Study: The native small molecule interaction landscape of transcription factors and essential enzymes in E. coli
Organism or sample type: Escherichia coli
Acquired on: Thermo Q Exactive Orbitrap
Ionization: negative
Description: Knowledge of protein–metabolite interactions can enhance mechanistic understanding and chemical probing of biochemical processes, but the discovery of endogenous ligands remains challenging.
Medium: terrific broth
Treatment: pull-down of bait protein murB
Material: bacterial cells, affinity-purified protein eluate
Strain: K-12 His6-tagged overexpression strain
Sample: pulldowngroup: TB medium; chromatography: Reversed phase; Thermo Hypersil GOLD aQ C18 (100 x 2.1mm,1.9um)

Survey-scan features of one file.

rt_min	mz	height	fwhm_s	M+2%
3.55	125.899	6.2e4	26	-
3.55	118.903	3.1e4	40	-
3.55	305.124	2.6e4	67	-
3.55	303.108	1.5e4	10	-
3.55	201.040	1.2e4	9	-
3.57	256.082	2.5e4	13	-
3.57	330.308	1.7e4	114	-
3.57	281.139	1.2e4	14	-
3.57	197.987	1.2e4	9	-
3.59	313.129	1.5e4	13	-
3.59	201.149	1.4e4	124	-
3.61	303.144	2.2e4	101	-
3.61	270.215	1.5e4	18	-
3.61	402.883	1.5e4	9	-
3.64	195.138	1.8e4	173	-
3.64	319.140	1.6e4	38	-
3.64	283.155	1.6e4	26	-
3.64	271.228	1.5e4	27	-
3.64	141.029	1.4e4	6	-
3.64	178.933	1.3e4	18	-
3.66	291.145	5.9e4	26	-
3.66	116.906	2.4e4	40	-
3.66	132.065	1.4e4	24	-
3.66	137.096	1.4e4	103	-
3.66	133.065	1.3e4	18	-
3.66	231.123	1.2e4	14	-
3.70	116.024	1.2e4	22	-
3.72	293.124	2.9e4	15	-
3.72	245.139	1.7e4	14	-
3.74	167.034	4.6e4	24	-
3.74	355.340	1.2e4	9	-
3.76	150.008	1.3e4	17	-
3.79	125.899	7.5e4	10	-
3.79	226.994	4.0e4	6	-
3.79	239.067	2.9e4	6	-
3.79	275.150	2.5e4	119	-
3.79	307.139	2.3e4	40	-
3.79	132.899	1.8e4	13	-
3.79	174.949	1.4e4	14	-
3.81	209.118	1.6e4	88	-
3.81	195.029	1.4e4	12	-
3.83	334.150	2.8e4	10	-
3.83	341.288	1.7e4	151	-
3.85	456.803	1.5e4	20	-
3.87	335.171	1.2e5	14	-
3.87	151.042	2.0e4	6	-
3.89	171.011	2.4e4	15	-
3.89	162.981	1.6e4	18	-
3.91	143.914	1.8e4	72	-
3.91	231.175	1.6e4	26	-
3.91	223.097	1.5e4	37	-
3.91	116.042	1.4e4	13	-
3.93	167.107	1.6e4	33	-
3.93	242.103	1.6e4	13	-
3.93	293.175	1.5e4	9	-
3.93	255.160	1.5e4	52	-
3.96	285.098	1.4e4	12	-
3.96	239.059	1.4e4	24	-
3.96	221.118	1.3e4	19	-
3.98	221.056	2.2e4	5	-
3.98	287.150	1.8e4	58	-
3.98	233.190	1.5e4	50	-
4.00	351.166	3.6e4	18	-
4.00	325.165	3.5e4	6	-
4.00	202.108	3.4e4	24	-
4.00	317.124	1.9e4	69	-
4.00	212.092	1.7e4	136	-
4.00	247.082	1.5e4	22	-
4.00	293.124	1.3e4	12	-
4.02	187.115	1.6e4	127	-
4.02	150.956	1.6e4	10	-
4.02	157.013	1.3e4	14	-
4.06	210.113	3.9e4	23	-
4.06	166.123	3.7e4	14	-
4.06	168.102	2.2e4	51	-
4.06	259.082	1.7e4	76	-
4.06	137.096	1.7e4	14	-
4.06	161.063	1.3e4	12	-
4.08	349.186	3.0e4	23	-
4.08	269.176	1.3e4	9	-
4.08	169.069	1.2e4	13	-
4.11	253.082	1.3e5	8	-
4.11	309.170	5.3e4	9	-
4.11	214.144	2.9e4	8	-
4.11	109.028	1.6e4	47	-
4.11	181.013	1.5e4	10	-
4.11	144.044	1.4e4	13	-
4.13	188.100	1.9e4	117	-
4.13	270.215	1.4e4	14	-
4.13	271.228	1.4e4	26	-
4.19	405.212	2.1e4	32	-
4.19	231.123	1.3e4	8	-
4.23	311.186	4.7e4	8	-
4.23	189.127	1.6e4	22	-
4.25	393.213	6.3e4	14	-
4.25	170.035	2.0e4	79	-
4.25	285.098	1.6e4	18	-
4.25	219.050	1.4e4	13	-
4.28	242.139	1.4e4	10	-
4.30	194.045	1.0e5	9	-
